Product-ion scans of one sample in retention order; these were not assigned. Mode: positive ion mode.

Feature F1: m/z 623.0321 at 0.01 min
623.0321|1000 / 540.0035|811 / 477.9859|344 / 558.0155|259 / 475.9909|204 / 393.9650|184 / 455.9829|165 / 413.9711|112 / 415.9653|107 / 331.9442|96

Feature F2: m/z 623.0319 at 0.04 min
623.0320|1000 / 540.0040|791 / 477.9859|298 / 558.0156|257 / 393.9650|158 / 475.9902|152 / 455.9823|150 / 413.9709|130 / 415.9671|97 / 541.0075|89

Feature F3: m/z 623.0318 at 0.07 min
623.0319|1000 / 540.0028|761 / 477.9853|289 / 558.0154|246 / 393.9657|151 / 475.9891|151 / 455.9826|136 / 415.9658|110 / 541.0086|79 / 331.9447|73

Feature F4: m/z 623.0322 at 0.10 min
623.0325|1000 / 540.0042|838 / 477.9868|289 / 558.0151|282 / 475.9909|177 / 393.9634|174 / 455.9837|166 / 415.9673|130 / 413.9714|100 / 331.9451|78

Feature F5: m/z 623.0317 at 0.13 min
623.0322|1000 / 540.0044|846 / 477.9855|325 / 558.0161|269 / 455.9827|175 / 475.9889|175 / 393.9640|166 / 413.9706|110 / 415.9649|107 / 331.9442|105

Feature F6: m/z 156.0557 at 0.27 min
110.0457|1000 / 83.0317|491 / 93.0174|431 / 82.0237|286 / 95.0328|167 / 81.0158|126 / 84.0336|52 / 111.0311|32

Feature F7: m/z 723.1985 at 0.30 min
381.0719|1000 / 382.0757|159 / 622.0305|128 / 383.0727|94 / 104.0445|77 / 623.0306|20 / 87.0157|17 / 103.0598|15 / 86.0317|15 / 384.0744|13

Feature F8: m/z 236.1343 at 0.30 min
236.1344|1000 / 176.1088|254 / 84.0520|88 / 102.0287|71 / 146.0592|51 / 103.0123|48 / 87.0161|33 / 85.0001|30 / 131.0460|22 / 118.9920|22

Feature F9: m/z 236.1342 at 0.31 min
236.1342|1000 / 176.1091|234 / 84.0525|86 / 102.0284|77 / 103.0122|52 / 146.0585|51 / 87.0158|42 / 84.9997|40 / 118.9913|23 / 131.0466|21

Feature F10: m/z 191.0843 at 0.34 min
70.0347|1000 / 125.0834|895 / 84.0521|729 / 86.0314|587 / 98.0693|318 / 116.0459|279 / 114.0293|184 / 126.0877|97 / 131.0580|89 / 82.0366|79

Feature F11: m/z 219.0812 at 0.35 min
84.0157|1000 / 156.0445|688 / 102.0281|268 / 87.9930|254 / 130.0264|153 / 134.0036|138 / 128.0468|119 / 176.1095|110 / 202.0538|92 / 86.0318|81

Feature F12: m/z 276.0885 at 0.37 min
200.0675|1000 / 140.9893|440 / 201.0724|126 / 185.0430|121 / 141.9948|51 / 244.0604|49 / 156.9857|40 / 143.0042|38 / 166.9706|35 / 202.0650|34

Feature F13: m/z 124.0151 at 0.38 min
124.0149|1000 / 80.0199|772 / 78.0041|682 / 96.0169|271 / 77.0098|115 / 79.0102|84 / 95.0219|55 / 121.9991|51 / 81.0205|47 / 106.0050|44

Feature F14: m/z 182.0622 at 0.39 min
91.0265|1000 / 119.0246|483 / 136.0527|461 / 95.0218|376 / 123.0197|350 / 107.0231|168 / 77.0089|67 / 92.0298|58 / 118.0401|54 / 105.0186|52

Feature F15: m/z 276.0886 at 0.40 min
200.0678|1000 / 140.9889|546 / 185.0427|146 / 201.0734|141 / 141.9963|60 / 166.9710|58 / 244.0604|51 / 124.9930|48 / 143.0041|43 / 156.9844|42

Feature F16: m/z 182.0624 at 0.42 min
91.0263|1000 / 136.0524|575 / 119.0246|472 / 123.0193|415 / 95.0219|315 / 107.0227|128 / 118.0405|64 / 77.0087|61 / 147.0225|52 / 92.0295|48

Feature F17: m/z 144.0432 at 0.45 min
98.0331|1000 / 70.0358|138 / 128.0245|130 / 144.0443|87 / 84.0160|61 / 68.9997|57 / 99.0389|44 / 62.9527|40 / 100.0109|37

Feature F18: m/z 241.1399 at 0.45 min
241.1398|1000 / 196.0788|102 / 84.0519|40 / 128.0832|39 / 144.0805|30 / 168.0800|21 / 84.9305|14 / 124.0161|13 / 167.9777|12 / 185.9874|11

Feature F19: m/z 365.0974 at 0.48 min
365.0980|1000 / 203.0347|348 / 204.0386|27 / 337.1934|24 / 185.0779|23 / 112.0463|19 / 158.9740|19 / 136.9075|19 / 148.0089|19 / 170.9797|18

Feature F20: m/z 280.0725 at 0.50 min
192.0508|1000 / 238.0588|619 / 102.0282|528 / 144.0429|522 / 103.0123|491 / 145.0268|397 / 98.0328|375 / 146.0413|337 / 136.0193|284 / 118.9917|282

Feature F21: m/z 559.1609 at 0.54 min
280.0724|1000 / 238.0587|370 / 192.0504|194 / 234.0642|187 / 281.0751|143 / 220.0483|88 / 145.0280|75 / 102.0279|63 / 144.0432|55 / 239.0636|44

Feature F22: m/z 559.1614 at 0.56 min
280.0728|1000 / 238.0600|504 / 192.0506|236 / 234.0637|192 / 281.0796|122 / 220.0453|98 / 144.0431|89 / 145.0265|88 / 102.0283|76 / 193.0510|60

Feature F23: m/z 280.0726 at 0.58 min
192.0507|1000 / 238.0592|658 / 102.0283|655 / 103.0127|632 / 144.0430|569 / 145.0272|484 / 98.0330|462 / 118.9910|380 / 102.9950|371 / 146.0410|364

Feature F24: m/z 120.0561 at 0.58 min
103.0274|1000 / 77.0090|468 / 91.0263|342 / 105.0180|242 / 95.0216|137 / 120.0561|131 / 104.0323|97 / 118.0400|96 / 102.0202|88 / 92.0308|46

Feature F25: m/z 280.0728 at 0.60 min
192.0506|1000 / 238.0592|798 / 102.0281|772 / 144.0427|693 / 103.0126|638 / 146.0410|627 / 145.0277|496 / 98.0324|472 / 102.9943|408 / 174.0381|377

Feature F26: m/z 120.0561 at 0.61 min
103.0276|1000 / 77.0091|554 / 91.0257|345 / 105.0192|273 / 95.0228|193 / 102.0198|129 / 120.0558|116 / 79.0249|52 / 106.0244|51 / 93.0316|50

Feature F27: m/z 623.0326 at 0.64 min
623.0320|1000 / 540.0045|768 / 477.9856|303 / 558.0143|245 / 475.9891|169 / 455.9843|150 / 393.9639|146 / 413.9693|94 / 415.9664|88 / 541.0076|86

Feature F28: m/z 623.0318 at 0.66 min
623.0317|1000 / 540.0037|864 / 477.9854|321 / 558.0146|270 / 393.9636|192 / 455.9843|175 / 475.9899|173 / 415.9654|125 / 413.9710|118 / 541.0068|102

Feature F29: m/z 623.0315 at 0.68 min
623.0317|1000 / 540.0037|865 / 477.9859|305 / 558.0146|274 / 475.9902|190 / 393.9639|187 / 455.9842|156 / 413.9700|111 / 415.9670|108 / 541.0085|90

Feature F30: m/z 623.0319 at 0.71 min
623.0319|1000 / 540.0046|808 / 477.9857|322 / 558.0154|270 / 393.9634|210 / 475.9898|196 / 455.9825|176 / 415.9673|137 / 413.9708|112 / 541.0047|103

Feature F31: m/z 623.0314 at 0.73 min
623.0316|1000 / 540.0046|894 / 477.9862|310 / 558.0156|279 / 455.9823|197 / 475.9889|182 / 393.9637|172 / 415.9669|146 / 413.9717|116 / 331.9442|93

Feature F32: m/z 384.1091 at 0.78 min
252.0584|1000 / 188.0395|262 / 136.0382|162 / 192.0350|129 / 253.0545|129 / 234.0461|119 / 162.0586|113 / 206.0489|79 / 137.0363|70 / 174.9574|53

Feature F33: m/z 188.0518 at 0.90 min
118.0400|1000 / 143.0505|788 / 115.0293|405 / 146.0377|384 / 144.0579|220 / 142.0412|215 / 91.0270|185 / 170.0412|178 / 117.0340|148 / 119.0440|91

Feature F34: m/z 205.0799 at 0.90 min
146.0378|1000 / 118.0404|971 / 144.0581|463 / 143.0500|354 / 132.0576|287 / 142.0421|223 / 170.0399|200 / 159.0709|173 / 130.0413|163 / 188.0528|153

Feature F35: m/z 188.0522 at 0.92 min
118.0404|1000 / 143.0504|755 / 115.0292|454 / 146.0381|306 / 144.0575|253 / 142.0432|238 / 91.0264|236 / 117.0328|172 / 170.0403|114 / 155.0383|77

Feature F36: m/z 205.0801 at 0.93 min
118.0402|1000 / 146.0380|985 / 143.0508|407 / 144.0583|398 / 132.0574|291 / 170.0403|224 / 142.0427|196 / 115.0294|179 / 159.0711|165 / 130.0414|154

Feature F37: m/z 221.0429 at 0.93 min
186.0710|1000 / 185.0631|877 / 108.0419|608 / 107.0343|322 / 221.0416|238 / 187.0737|135 / 169.0444|87 / 159.0577|81 / 109.0459|44 / 170.0513|35

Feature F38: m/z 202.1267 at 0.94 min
118.0403|1000 / 146.0380|901 / 143.0502|417 / 144.0585|384 / 132.0577|273 / 115.0290|240 / 142.0425|200 / 159.0707|192 / 170.0398|156 / 188.0519|151

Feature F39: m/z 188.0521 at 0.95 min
118.0404|1000 / 143.0514|792 / 115.0287|481 / 91.0266|370 / 146.0384|354 / 142.0428|337 / 144.0575|305 / 117.0327|169 / 116.0345|135 / 170.0395|109

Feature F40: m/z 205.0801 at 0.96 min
118.0402|1000 / 146.0379|903 / 144.0578|433 / 143.0504|395 / 132.0573|287 / 142.0428|208 / 115.0286|192 / 130.0420|165 / 170.0396|158 / 159.0712|126

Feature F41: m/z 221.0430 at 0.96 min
186.0712|1000 / 185.0627|596 / 108.0430|596 / 221.0403|163 / 107.0348|113 / 159.0576|78 / 169.0433|70 / 170.0527|68 / 187.0738|45 / 168.0352|44

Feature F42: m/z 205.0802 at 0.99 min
146.0380|1000 / 118.0405|921 / 143.0494|454 / 144.0574|246 / 132.0567|214 / 170.0401|212 / 142.0420|187 / 115.0277|161 / 130.0407|160 / 117.0310|145

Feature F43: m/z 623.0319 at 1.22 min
623.0318|1000 / 540.0038|893 / 477.9860|320 / 558.0151|319 / 393.9627|204 / 475.9882|177 / 455.9841|172 / 415.9658|121 / 331.9440|111 / 413.9719|109

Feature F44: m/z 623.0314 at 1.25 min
623.0327|1000 / 540.0049|959 / 477.9869|328 / 558.0140|301 / 475.9909|195 / 455.9830|183 / 393.9646|173 / 331.9444|122 / 415.9669|122 / 413.9705|119

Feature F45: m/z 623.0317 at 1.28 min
623.0316|1000 / 540.0041|785 / 477.9865|288 / 558.0149|227 / 475.9896|170 / 393.9642|158 / 455.9846|139 / 415.9677|99 / 413.9698|98 / 331.9443|88

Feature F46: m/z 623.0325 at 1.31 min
623.0319|1000 / 540.0031|854 / 477.9856|312 / 558.0145|281 / 475.9894|190 / 393.9626|158 / 455.9828|143 / 413.9733|128 / 415.9663|104 / 541.0092|89

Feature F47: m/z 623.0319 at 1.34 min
623.0317|1000 / 540.0043|824 / 477.9850|303 / 558.0150|258 / 455.9827|162 / 475.9897|158 / 393.9635|153 / 415.9659|107 / 413.9708|98 / 541.0076|88

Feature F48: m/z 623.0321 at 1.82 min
623.0323|1000 / 540.0037|895 / 477.9843|348 / 558.0168|266 / 393.9624|211 / 475.9906|192 / 455.9831|148 / 415.9671|137 / 413.9738|97 / 331.9432|91

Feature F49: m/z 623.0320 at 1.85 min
623.0319|1000 / 540.0040|951 / 477.9864|376 / 558.0147|316 / 475.9893|234 / 393.9639|230 / 455.9846|178 / 413.9720|155 / 415.9669|129 / 541.0062|108

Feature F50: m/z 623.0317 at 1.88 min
623.0320|1000 / 540.0041|848 / 477.9857|332 / 558.0148|284 / 455.9826|171 / 393.9641|165 / 475.9893|160 / 415.9663|108 / 413.9711|105 / 331.9450|97

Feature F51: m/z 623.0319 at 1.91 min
623.0319|1000 / 540.0035|840 / 477.9847|326 / 558.0151|236 / 393.9640|185 / 475.9902|169 / 455.9820|155 / 415.9663|116 / 413.9681|103 / 541.0065|92

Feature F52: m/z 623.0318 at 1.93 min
623.0318|1000 / 540.0036|865 / 558.0151|288 / 477.9858|281 / 393.9641|179 / 475.9885|171 / 455.9829|127 / 413.9718|100 / 351.9508|98 / 541.0072|91

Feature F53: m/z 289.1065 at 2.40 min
170.0761|1000 / 216.0851|290 / 180.0614|267 / 210.0735|210 / 168.0619|197 / 171.0806|145 / 226.0705|108 / 212.0526|88 / 208.0562|80 / 198.0707|71

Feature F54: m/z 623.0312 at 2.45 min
623.0317|1000 / 540.0044|895 / 477.9854|335 / 558.0166|283 / 475.9889|200 / 393.9636|193 / 455.9828|153 / 415.9671|121 / 413.9710|118 / 331.9449|99

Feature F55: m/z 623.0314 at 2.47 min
623.0321|1000 / 540.0039|978 / 477.9851|321 / 558.0159|277 / 475.9899|210 / 393.9631|183 / 455.9826|153 / 415.9665|141 / 413.9711|125 / 331.9448|104

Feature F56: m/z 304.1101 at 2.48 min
126.0670|1000 / 168.0821|310 / 81.0396|193 / 109.0401|173 / 70.0341|81 / 108.0538|69 / 127.0701|52 / 112.0489|44 / 169.0921|26 / 130.0417|25

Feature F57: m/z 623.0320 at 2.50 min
623.0320|1000 / 540.0039|882 / 477.9858|341 / 558.0149|285 / 393.9633|191 / 475.9895|181 / 455.9841|165 / 413.9710|127 / 415.9666|111 / 331.9443|101

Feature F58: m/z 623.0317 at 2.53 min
623.0311|1000 / 540.0025|816 / 477.9855|341 / 558.0156|289 / 475.9906|159 / 393.9637|155 / 455.9826|150 / 413.9703|106 / 541.0071|102 / 415.9648|96

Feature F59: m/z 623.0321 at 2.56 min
623.0310|1000 / 540.0039|914 / 477.9866|360 / 558.0159|291 / 475.9899|225 / 393.9625|170 / 455.9824|160 / 413.9716|145 / 541.0058|114 / 331.9451|106

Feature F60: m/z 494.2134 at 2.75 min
162.0012|1000 / 169.1024|273 / 151.0901|270 / 245.1060|258 / 143.9890|235 / 133.0780|170 / 115.9914|169 / 419.1776|155 / 227.0945|125 / 348.1386|125

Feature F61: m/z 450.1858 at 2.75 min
145.0383|1000 / 130.0266|951 / 177.0132|775 / 199.0548|487 / 99.0282|431 / 177.9991|284 / 131.0226|210 / 181.0401|205 / 195.0234|195 / 153.0469|177

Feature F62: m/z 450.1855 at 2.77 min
177.0136|1000 / 130.0263|984 / 145.0380|964 / 199.0536|502 / 99.0288|374 / 195.0249|311 / 153.0459|266 / 177.9980|181 / 231.0260|156 / 131.0263|140

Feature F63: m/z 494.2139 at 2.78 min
162.0019|1000 / 169.1027|281 / 151.0894|232 / 143.9892|229 / 245.1061|208 / 133.0795|178 / 419.1777|155 / 365.1667|148 / 227.0945|136 / 115.9913|115

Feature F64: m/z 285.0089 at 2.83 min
108.0188|1000 / 155.9903|709 / 92.0219|667 / 129.9933|104 / 110.0336|48 / 65.0075|46 / 93.0249|41 / 156.9928|40 / 109.0219|39 / 207.0757|19

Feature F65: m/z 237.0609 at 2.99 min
163.0183|1000 / 135.0211|310 / 145.0066|211 / 117.0090|114 / 164.0215|76 / 89.0102|62 / 107.0230|31 / 136.0247|31 / 177.0361|28 / 159.0219|21

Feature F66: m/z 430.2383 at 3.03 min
216.1071|1000 / 142.0095|697 / 159.0447|486 / 170.0047|216 / 430.2379|128 / 102.0640|116 / 123.0896|113 / 115.0158|98 / 243.0652|71 / 160.0432|70

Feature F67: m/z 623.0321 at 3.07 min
623.0314|1000 / 540.0036|856 / 477.9847|314 / 558.0153|261 / 393.9638|209 / 475.9888|192 / 455.9821|166 / 415.9673|131 / 413.9691|123 / 331.9455|103

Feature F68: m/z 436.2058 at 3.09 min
162.0016|1000 / 159.0627|755 / 130.0259|440 / 272.1188|420 / 161.0794|363 / 115.9922|246 / 143.0668|229 / 361.1703|227 / 187.0966|224 / 287.1293|201

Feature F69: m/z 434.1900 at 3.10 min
159.0631|1000 / 287.1302|320 / 179.0295|300 / 162.0012|271 / 202.1086|202 / 127.0876|150 / 359.1547|119 / 160.0662|107 / 233.0434|93 / 130.0265|62

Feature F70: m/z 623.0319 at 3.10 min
623.0320|1000 / 540.0037|827 / 477.9852|312 / 558.0161|221 / 393.9638|150 / 475.9892|149 / 413.9713|118 / 455.9827|114 / 331.9450|92 / 541.0060|90

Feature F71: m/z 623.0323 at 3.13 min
623.0321|1000 / 540.0040|818 / 477.9850|338 / 558.0155|286 / 475.9894|183 / 393.9634|180 / 455.9829|132 / 415.9654|121 / 413.9699|102 / 541.0064|89

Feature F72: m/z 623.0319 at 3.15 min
623.0316|1000 / 540.0035|914 / 477.9849|344 / 558.0165|304 / 393.9631|199 / 475.9897|195 / 455.9831|153 / 413.9711|130 / 415.9662|127 / 541.0048|103

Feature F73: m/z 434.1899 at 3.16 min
159.0629|1000 / 179.0296|336 / 287.1301|307 / 127.0879|203 / 162.0020|190 / 202.1089|159 / 143.9897|143 / 233.0412|119 / 161.0588|110 / 160.0656|90

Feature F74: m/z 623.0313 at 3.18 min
623.0304|1000 / 540.0031|823 / 477.9843|300 / 558.0145|254 / 393.9648|181 / 475.9904|169 / 455.9826|162 / 413.9713|134 / 415.9675|100 / 331.9438|84

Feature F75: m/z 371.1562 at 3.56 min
159.0631|1000 / 142.0098|489 / 127.0878|121 / 114.0134|112 / 170.0076|104 / 160.0640|104 / 136.0153|73 / 181.1018|54 / 227.0300|48 / 109.0756|41

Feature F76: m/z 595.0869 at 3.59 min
244.9941|1000 / 415.0394|341 / 163.0176|283 / 307.0495|235 / 525.0786|207 / 595.0889|203 / 245.9951|203 / 417.0528|199 / 216.9990|149 / 431.0383|149

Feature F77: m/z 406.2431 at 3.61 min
188.0887|1000 / 131.0253|673 / 406.2424|225 / 189.0923|140 / 202.1051|117 / 132.0294|68 / 103.0273|59 / 187.1030|50 / 259.1681|29 / 276.1927|28

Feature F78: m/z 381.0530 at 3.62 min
163.0189|1000 / 381.0521|264 / 219.0130|145 / 145.0054|143 / 307.0529|109 / 135.0204|88 / 187.0227|88 / 149.0017|88 / 285.0628|80 / 117.0094|80

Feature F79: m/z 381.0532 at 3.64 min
163.0188|1000 / 187.0209|190 / 145.0050|179 / 219.0127|164 / 135.0200|161 / 381.0517|140 / 149.0018|121 / 335.0436|101 / 279.0511|100 / 164.0217|100

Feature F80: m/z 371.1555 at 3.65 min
159.0627|1000 / 142.0095|640 / 170.0063|109 / 109.0755|76 / 143.0122|75 / 160.0688|75 / 114.0128|53 / 227.0321|51 / 136.0163|45 / 161.0591|44

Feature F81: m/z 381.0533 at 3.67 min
163.0180|1000 / 145.0059|218 / 279.0531|164 / 219.0113|152 / 159.0220|114 / 187.0227|111 / 307.0463|109 / 381.0561|109 / 164.0209|101 / 291.0532|96

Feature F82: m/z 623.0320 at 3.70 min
623.0323|1000 / 540.0042|968 / 477.9852|342 / 558.0146|316 / 475.9892|202 / 393.9635|198 / 455.9843|152 / 415.9655|120 / 413.9713|119 / 541.0070|91

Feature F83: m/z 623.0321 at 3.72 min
623.0313|1000 / 540.0035|918 / 477.9850|333 / 558.0143|297 / 393.9629|188 / 475.9890|172 / 455.9825|164 / 413.9712|124 / 415.9662|124 / 331.9450|111

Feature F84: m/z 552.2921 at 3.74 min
270.0967|1000 / 380.2704|920 / 454.2152|833 / 368.1749|788 / 282.1944|543 / 300.2067|375 / 196.1518|285 / 196.0542|276 / 98.0697|272 / 455.2166|241

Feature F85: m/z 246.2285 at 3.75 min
246.2277|1000 / 228.2170|229 / 88.0475|141 / 106.0603|111 / 102.0650|46 / 70.0347|44 / 202.1987|25 / 244.1878|25 / 229.2210|24 / 184.1868|22

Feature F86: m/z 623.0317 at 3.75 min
623.0312|1000 / 540.0042|883 / 477.9846|306 / 558.0157|270 / 393.9634|185 / 475.9895|185 / 455.9829|166 / 413.9706|104 / 415.9647|101 / 541.0079|90

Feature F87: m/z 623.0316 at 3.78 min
623.0314|1000 / 540.0040|884 / 477.9850|319 / 558.0137|278 / 455.9826|182 / 475.9893|179 / 393.9635|177 / 415.9670|129 / 413.9700|110 / 331.9429|100

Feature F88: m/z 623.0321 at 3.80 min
623.0312|1000 / 540.0045|892 / 477.9848|312 / 558.0148|286 / 475.9918|196 / 393.9642|193 / 455.9834|169 / 415.9674|112 / 413.9727|110 / 331.9435|100

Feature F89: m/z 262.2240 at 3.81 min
214.1998|1000 / 262.2238|345 / 88.0467|191 / 215.2016|117 / 244.2104|73 / 118.0618|63 / 122.0559|27

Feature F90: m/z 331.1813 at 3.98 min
203.0900|1000 / 331.1790|201 / 215.0900|194 / 171.0648|101 / 227.1247|75 / 287.1884|73 / 267.1605|66 / 285.1729|63 / 157.0811|54 / 188.0666|53

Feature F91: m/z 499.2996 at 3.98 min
499.2990|1000 / 497.2838|119 / 437.2994|20 / 496.2708|17 / 481.2858|16 / 479.2771|16 / 497.2285|11 / 109.0012|11 / 483.2403|11 / 303.1340|10

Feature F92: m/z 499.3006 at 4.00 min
499.2998|1000 / 497.2791|770 / 479.2675|234 / 480.2744|93 / 481.2821|83 / 461.2757|67 / 140.0445|47 / 441.2536|43 / 139.0891|41 / 369.0685|41

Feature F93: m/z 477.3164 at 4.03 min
227.1256|1000 / 423.2841|870 / 283.1593|716 / 441.2893|630 / 191.0859|625 / 459.3053|582 / 439.2807|577 / 475.2599|543 / 111.0561|519 / 187.1311|457

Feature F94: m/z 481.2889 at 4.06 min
481.2862|1000 / 357.2307|418 / 328.2267|253 / 479.2704|99 / 359.2440|68 / 140.0470|67 / 299.2292|64 / 275.1039|38 / 150.0444|37 / 301.1689|35

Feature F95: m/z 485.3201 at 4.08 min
357.2313|1000 / 485.3191|732 / 328.2278|509 / 358.2353|314 / 359.2445|217 / 150.0430|196 / 483.3047|137 / 329.2320|132 / 482.2925|125 / 180.0935|73

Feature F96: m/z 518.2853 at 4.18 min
303.2228|1000 / 377.2581|919 / 475.2411|588 / 457.2311|395 / 304.2253|262 / 476.2438|241 / 378.2636|222 / 518.2832|193 / 359.2526|186 / 179.1239|175

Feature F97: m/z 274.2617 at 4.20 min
274.2614|1000 / 256.2501|157 / 88.0475|77 / 106.0601|72 / 102.0652|38 / 230.2329|30 / 257.2531|26 / 70.0343|24 / 212.2184|9 / 71.0567|6

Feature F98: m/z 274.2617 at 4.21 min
274.2612|1000 / 256.2504|169 / 88.0473|99 / 106.0604|93 / 102.0646|42 / 230.2319|31 / 257.2523|27 / 70.0343|26 / 212.2210|12 / 105.0426|7

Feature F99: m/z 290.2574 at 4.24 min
242.2333|1000 / 290.2576|372 / 88.0472|129 / 243.2364|107 / 118.0614|59 / 272.2442|54 / 122.0579|48 / 74.0299|37 / 228.2147|20 / 244.2377|16

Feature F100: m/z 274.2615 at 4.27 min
274.2610|1000 / 254.2330|459 / 256.2479|200 / 255.2387|92 / 106.0554|84 / 100.0504|73 / 257.2545|56 / 88.0484|55 / 272.2388|51 / 159.0983|46

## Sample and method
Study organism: Several mushrooms species
Mass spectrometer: impact HD
Extract: methanol
Material: mushroom fruiting body tissue
Setting: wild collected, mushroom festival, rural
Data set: Mount Pisgah Mushrooms 2019 Samples
Keywords: Mushrooms, Mount Pisgah
Repository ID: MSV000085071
